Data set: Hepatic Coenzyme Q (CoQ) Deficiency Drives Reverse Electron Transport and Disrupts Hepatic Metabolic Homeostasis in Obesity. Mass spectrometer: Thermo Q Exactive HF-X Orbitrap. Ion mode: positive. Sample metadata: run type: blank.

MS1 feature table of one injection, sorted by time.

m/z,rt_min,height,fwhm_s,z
236.129,19.87,1.1e4,72,-
296.919,19.87,8.1e3,18,-
211.181,19.89,1.9e4,257,-
153.139,19.89,1.5e4,125,-
156.114,19.89,1.0e4,16,-
159.158,19.89,8.0e3,11,-
175.090,19.89,7.9e3,31,-
226.108,19.89,7.9e3,15,-
360.148,19.89,7.6e3,11,-
113.133,19.89,6.8e3,11,-
287.093,19.91,8.5e3,13,-
344.153,19.91,7.6e3,11,-
101.060,19.93,1.0e4,40,-
123.041,19.93,9.6e3,63,-
115.124,19.93,9.3e3,46,-
328.989,19.93,8.4e3,7,-
115.089,19.96,1.2e4,51,-
278.109,19.96,1.1e4,16,-
135.092,19.96,9.4e3,39,-
170.118,19.96,8.9e3,18,-
131.118,19.96,8.2e3,33,-
195.074,19.98,1.8e4,30,-
239.083,19.98,1.5e4,30,-
155.155,19.98,1.2e4,73,-
114.070,19.98,9.7e3,14,-
116.097,19.98,7.1e3,25,-
237.197,19.98,6.3e3,6,-
282.954,20.00,1.2e4,38,-
176.127,20.00,6.4e3,9,-
183.150,20.03,1.1e4,74,-
251.945,20.03,7.4e3,11,-
221.163,20.03,6.0e3,6,-
116.053,20.05,1.2e4,46,-
286.860,20.05,9.9e3,12,-
148.989,20.05,9.5e3,18,-
625.633,20.05,9.1e3,15,-
185.081,20.05,8.3e3,24,-
221.898,20.05,7.7e3,15,-
262.192,20.07,1.4e4,142,-
88.024,20.07,1.3e4,16,-
